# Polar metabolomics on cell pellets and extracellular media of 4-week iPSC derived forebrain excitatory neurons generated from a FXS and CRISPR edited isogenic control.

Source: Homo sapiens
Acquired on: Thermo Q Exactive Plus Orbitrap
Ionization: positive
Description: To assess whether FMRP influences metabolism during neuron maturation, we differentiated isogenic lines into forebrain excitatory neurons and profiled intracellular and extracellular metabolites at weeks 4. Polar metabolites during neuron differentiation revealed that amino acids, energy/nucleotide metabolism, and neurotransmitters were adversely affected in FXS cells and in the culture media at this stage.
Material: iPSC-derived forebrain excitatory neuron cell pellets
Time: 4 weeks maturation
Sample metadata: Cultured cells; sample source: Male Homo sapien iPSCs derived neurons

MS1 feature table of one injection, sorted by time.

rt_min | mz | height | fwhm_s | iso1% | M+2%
2.16 | 193.144 | 4.7e5 | 13 | - | -
2.16 | 144.102 | 4.4e5 | 24 | - | -
2.16 | 701.559 | 4.2e5 | 16 | - | -
2.16 | 181.122 | 4.1e5 | 18 | - | -
2.16 | 193.123 | 3.5e5 | 14 | - | -
2.16 | 474.327 | 3.4e5 | 9 | - | -
2.16 | 288.253 | 3.4e5 | 13 | - | -
2.16 | 210.170 | 3.3e5 | 9 | - | -
2.16 | 185.117 | 3.2e5 | 10 | - | -
2.16 | 309.227 | 3.1e5 | 11 | - | -
2.16 | 209.117 | 2.9e5 | 17 | - | -
2.16 | 262.165 | 2.8e5 | 13 | - | -
2.16 | 720.589 | 2.8e5 | 20 | - | -
2.16 | 171.102 | 2.6e5 | 14 | - | -
2.16 | 288.180 | 2.4e5 | 14 | - | -
2.16 | 265.144 | 2.3e5 | 13 | - | -
2.16 | 149.133 | 2.2e5 | 13 | - | -
2.16 | 799.603 | 2.2e5 | 13 | - | -
2.16 | 271.154 | 2.1e5 | 18 | - | -
2.16 | 246.170 | 2.1e5 | 16 | - | -
2.16 | 134.071 | 2.0e5 | 133 | - | -
2.16 | 811.666 | 2.0e5 | 11 | - | -
2.16 | 149.060 | 1.8e5 | 29 | - | -
2.16 | 689.559 | 1.6e5 | 13 | - | -
2.19 | 241.165 | 5.4e5 | 9 | - | -
2.19 | 729.590 | 5.4e5 | 18 | - | -
2.19 | 137.096 | 4.8e5 | 20 | - | -
2.19 | 813.683 | 4.7e5 | 23 | - | -
2.19 | 163.075 | 3.7e5 | 27 | - | -
2.19 | 139.075 | 3.7e5 | 16 | - | -
2.19 | 522.356 | 3.7e5 | 11 | - | -
2.19 | 139.112 | 3.6e5 | 20 | - | -
2.19 | 430.301 | 3.4e5 | 9 | - | -
2.19 | 239.164 | 3.3e5 | 16 | - | -
2.19 | 251.128 | 3.3e5 | 16 | - | -
2.19 | 366.249 | 2.6e5 | 14 | - | -
2.19 | 524.371 | 2.5e5 | 10 | - | -
2.19 | 133.101 | 2.3e5 | 20 | - | -
2.19 | 304.212 | 1.8e5 | 16 | - | -
2.19 | 464.229 | 1.8e5 | 14 | - | -
